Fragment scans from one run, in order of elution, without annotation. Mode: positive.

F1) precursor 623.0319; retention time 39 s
331.9385 = 6
351.9478 = 5
393.9614 = 11
413.9678 = 10
415.9631 = 8
455.9796 = 12
475.9875 = 15
477.9834 = 27
540.0026 = 70
541.0035 = 9
558.0140 = 26
623.0329 = 100

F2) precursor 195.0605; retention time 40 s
83.0125 = 7
110.0299 = 24
123.0036 = 13
138.0301 = 100
139.0334 = 8
195.0606 = 29

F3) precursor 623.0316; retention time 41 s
331.9376 = 6
351.9476 = 4
393.9598 = 15
413.9658 = 8
415.9646 = 8
455.9809 = 12
457.9747 = 3
475.9863 = 16
477.9834 = 26
540.0026 = 66
541.0058 = 10
558.0135 = 23
559.0193 = 3
623.0322 = 100

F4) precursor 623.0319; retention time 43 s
289.9262 = 5
329.9429 = 4
331.9397 = 7
351.9481 = 6
353.9436 = 4
393.9597 = 14
413.9678 = 10
415.9635 = 10
455.9812 = 13
457.9748 = 5
475.9888 = 15
477.9836 = 29
478.9808 = 4
540.0024 = 77
541.0045 = 8
558.0146 = 29
623.0311 = 100

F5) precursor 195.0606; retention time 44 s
83.0127 = 6
110.0298 = 22
123.0039 = 12
138.0301 = 100
139.0326 = 7
195.0605 = 31

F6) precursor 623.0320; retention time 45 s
289.9261 = 5
291.9232 = 4
331.9391 = 7
351.9464 = 7
393.9606 = 11
413.9686 = 9
415.9640 = 10
455.9801 = 12
475.9875 = 15
477.9846 = 29
478.9814 = 4
540.0029 = 70
541.0077 = 9
558.0137 = 26
623.0323 = 100

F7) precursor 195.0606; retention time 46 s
83.0129 = 7
110.0297 = 23
123.0039 = 13
138.0302 = 100
139.0331 = 7
195.0605 = 31

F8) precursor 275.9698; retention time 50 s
78.9722 = 5
98.9316 = 46
110.0335 = 5
115.9641 = 7
116.9471 = 19
124.9721 = 6
132.9200 = 7
134.8850 = 6
134.9582 = 14
138.0303 = 55
139.0323 = 34
142.9198 = 5
145.9708 = 4
146.9702 = 6
150.9317 = 9
152.8972 = 4
152.9736 = 5
158.9721 = 7
176.9610 = 10
176.9773 = 9
189.9132 = 4
191.9451 = 7
194.9766 = 16
195.0605 = 100
196.0629 = 93
197.0665 = 4
212.9864 = 6

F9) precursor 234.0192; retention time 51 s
70.9061 = 7
98.9313 = 80
106.9597 = 27
115.9652 = 100
116.9455 = 59
124.9723 = 63
130.9241 = 8
132.9222 = 79
134.9410 = 17
134.9604 = 17
137.9813 = 19
138.9691 = 7
142.9212 = 7
144.0038 = 18
145.9725 = 33
146.9858 = 10
148.9369 = 89
150.9353 = 93
152.9588 = 14
153.0083 = 26
166.9515 = 33
166.9968 = 10
168.9444 = 15
174.0093 = 73
175.0470 = 8
176.9599 = 31
177.9088 = 12
180.9327 = 10
183.0155 = 70
191.9436 = 11
192.9328 = 44
194.9739 = 70
195.9215 = 20
204.0147 = 31
210.9481 = 61
212.9878 = 26

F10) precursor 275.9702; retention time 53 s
98.9314 = 44
110.0310 = 11
111.0317 = 5
115.9669 = 12
116.9464 = 28
124.9702 = 6
132.9203 = 15
134.9601 = 23
138.0309 = 53
139.0329 = 28
144.0030 = 5
145.9720 = 4
146.9696 = 6
150.9359 = 15
152.9733 = 10
158.9225 = 5
158.9709 = 8
175.0092 = 5
176.9605 = 14
183.0146 = 7
183.9204 = 4
187.9173 = 7
191.9445 = 5
194.9717 = 14
195.0607 = 99
196.0635 = 100
196.1068 = 4
197.0684 = 7
212.9859 = 6

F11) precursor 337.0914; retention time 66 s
98.9316 = 9
101.9069 = 49
119.9210 = 19
137.9346 = 12
155.9485 = 8
176.9595 = 8
179.9355 = 49
194.9726 = 7
196.9708 = 7
197.9478 = 94
198.9520 = 4
199.9449 = 6
212.9868 = 7
215.9608 = 100
217.9566 = 5
257.9589 = 6
275.9718 = 4

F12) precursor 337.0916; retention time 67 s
98.9316 = 10
101.9069 = 39
119.9218 = 15
137.9349 = 13
155.9500 = 10
176.9574 = 8
178.9596 = 4
179.9341 = 42
182.9223 = 5
194.9728 = 8
197.9479 = 100
198.9608 = 6
199.9470 = 4
215.9604 = 90
216.9665 = 5
217.9541 = 5
257.9633 = 6

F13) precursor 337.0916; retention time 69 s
98.9318 = 9
101.9064 = 44
116.9444 = 5
119.9208 = 17
137.9361 = 12
155.9485 = 10
176.9603 = 6
179.9345 = 56
194.9721 = 15
196.9685 = 5
197.9476 = 100
198.9503 = 5
199.9443 = 6
212.9836 = 8
215.9599 = 87
217.9598 = 5
257.9551 = 6

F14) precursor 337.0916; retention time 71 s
101.9069 = 43
116.9454 = 6
119.9208 = 16
134.9601 = 4
137.9354 = 10
155.9489 = 5
164.9093 = 4
176.9592 = 6
178.9563 = 5
179.9346 = 49
194.9727 = 13
195.0585 = 4
196.9715 = 8
197.9473 = 100
198.9583 = 5
200.9375 = 5
200.9921 = 4
215.9604 = 88
216.9638 = 5
217.9559 = 6
257.9577 = 6
275.9698 = 5

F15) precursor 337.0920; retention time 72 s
98.9310 = 11
101.9068 = 51
116.9457 = 8
119.9206 = 21
137.9352 = 9
155.9486 = 10
176.9598 = 7
179.9344 = 48
180.9504 = 5
194.9724 = 9
197.9476 = 94
198.9659 = 5
200.9334 = 5
212.9845 = 9
215.9599 = 100
216.9625 = 5
217.9560 = 7
257.9588 = 7
275.9694 = 6

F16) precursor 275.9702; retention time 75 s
98.9312 = 48
110.0286 = 5
116.9456 = 22
124.9736 = 5
132.9204 = 4
134.9605 = 14
138.0304 = 58
139.0336 = 27
146.9695 = 6
150.9336 = 12
152.9730 = 11
158.9216 = 8
176.9610 = 9
187.9158 = 5
191.9454 = 5
194.9747 = 23
195.0605 = 98
196.0626 = 100
197.0638 = 9
197.1001 = 6
212.9812 = 6

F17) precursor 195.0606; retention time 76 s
83.0130 = 6
108.9981 = 4
110.0299 = 24
123.0039 = 13
138.0302 = 100
139.0332 = 9
195.0607 = 30

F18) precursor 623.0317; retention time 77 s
289.9254 = 5
331.9422 = 7
351.9481 = 5
353.9447 = 4
393.9611 = 12
413.9673 = 11
415.9643 = 9
455.9802 = 12
475.9867 = 16
477.9836 = 32
540.0029 = 75
541.0078 = 9
558.0136 = 27
623.0318 = 100

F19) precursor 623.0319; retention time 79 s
289.9263 = 5
331.9425 = 5
351.9486 = 6
393.9593 = 11
413.9685 = 10
415.9632 = 9
455.9810 = 13
457.9768 = 4
475.9878 = 15
477.9834 = 24
540.0034 = 75
541.0052 = 8
558.0148 = 25
623.0336 = 100

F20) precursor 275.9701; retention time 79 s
78.9713 = 5
98.9318 = 63
115.9654 = 17
116.9459 = 31
117.0336 = 5
124.9717 = 5
125.9719 = 5
132.9209 = 9
134.8874 = 5
134.9604 = 26
135.8919 = 4
138.0295 = 62
139.0334 = 34
142.9177 = 7
145.9722 = 7
150.9328 = 11
152.9714 = 9
153.0072 = 4
155.9403 = 5
158.9170 = 4
158.9690 = 6
165.9049 = 5
174.0104 = 5
176.9584 = 9
183.0163 = 9
185.9352 = 4
191.9440 = 4
194.9740 = 15
195.0607 = 86
196.0637 = 100
197.0659 = 9
205.0760 = 4

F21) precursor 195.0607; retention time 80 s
83.0127 = 7
110.0298 = 23
123.0039 = 14
138.0302 = 100
139.0333 = 8
195.0607 = 30

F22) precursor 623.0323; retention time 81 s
289.9253 = 5
331.9400 = 6
351.9475 = 4
393.9612 = 14
395.9600 = 4
413.9667 = 10
415.9641 = 8
455.9812 = 14
457.9790 = 5
475.9891 = 15
477.9848 = 34
540.0032 = 78
541.0074 = 8
558.0133 = 25
559.0195 = 4
623.0323 = 100

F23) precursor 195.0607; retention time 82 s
83.0131 = 6
110.0301 = 22
123.0038 = 12
138.0302 = 100
139.0335 = 8
195.0607 = 29

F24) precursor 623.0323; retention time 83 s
289.9243 = 5
291.9223 = 4
331.9407 = 7
351.9471 = 5
393.9607 = 15
413.9688 = 12
415.9652 = 11
455.9815 = 12
457.9764 = 5
475.9875 = 15
477.9842 = 29
540.0026 = 79
541.0052 = 11
558.0144 = 29
623.0318 = 100

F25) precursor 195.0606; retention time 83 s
83.0126 = 6
110.0298 = 24
123.0038 = 13
138.0301 = 100
139.0335 = 7
195.0606 = 30

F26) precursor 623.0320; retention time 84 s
289.9250 = 5
331.9380 = 9
351.9474 = 6
393.9599 = 14
413.9686 = 11
415.9639 = 9
455.9789 = 11
457.9760 = 6
475.9869 = 15
477.9841 = 28
540.0036 = 81
541.0060 = 9
558.0143 = 26
623.0316 = 100

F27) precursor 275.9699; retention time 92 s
98.9315 = 58
110.0280 = 7
115.9666 = 10
116.9451 = 36
117.9624 = 5
132.9210 = 12
134.9596 = 25
138.0302 = 69
139.0335 = 33
144.0058 = 4
146.9709 = 5
150.9348 = 6
152.9743 = 18
158.9360 = 4
165.9091 = 6
184.0084 = 4
185.9341 = 8
194.9732 = 14
195.0601 = 100
196.0631 = 85
197.0626 = 7
212.9827 = 8

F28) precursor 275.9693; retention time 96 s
98.9314 = 50
110.0293 = 5
115.9648 = 8
116.9463 = 31
117.9604 = 4
125.9701 = 5
132.9216 = 9
134.9607 = 22
138.0304 = 54
139.0324 = 24
150.9340 = 17
152.8938 = 4
152.9734 = 11
158.9214 = 5
158.9683 = 5
168.9247 = 4
174.0091 = 6
176.9612 = 6
191.9435 = 5
194.9734 = 18
195.0597 = 80
196.0635 = 100
197.0629 = 9
197.1030 = 4
209.9541 = 6
212.9855 = 11

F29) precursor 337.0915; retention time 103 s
98.9318 = 10
101.9063 = 42
116.9452 = 5
119.9208 = 15
137.9333 = 9
155.9483 = 5
176.9588 = 8
179.9348 = 48
194.9725 = 13
196.9701 = 8
197.9479 = 91
198.9606 = 5
199.9442 = 7
200.9354 = 4
215.9606 = 100
216.9662 = 4
217.9584 = 4
257.9588 = 6
337.0914 = 4

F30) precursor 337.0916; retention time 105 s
98.9324 = 5
101.9069 = 56
116.9447 = 4
119.9211 = 17
134.9589 = 5
137.9345 = 15
155.9495 = 5
176.9588 = 8
179.9349 = 47
182.9205 = 4
194.9733 = 12
195.0596 = 5
196.9685 = 4
197.9480 = 100
199.9458 = 4
200.9907 = 5
212.9845 = 5
215.9603 = 96
216.9598 = 7
217.9576 = 6
257.9596 = 9

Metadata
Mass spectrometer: impact HD
Study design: Bacterial strains (Paenibacillus peoriae, Pseudomonas fluorescens and an unknown Paenibacillus) were grown on ground coffee and sampled over a time course of 0 to 7 days. Coffee without inoculum serves as a matrix control.
Run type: pooled QC
Dataset: Paenibacillus and Pseudomonas | coffee culture | MS POS
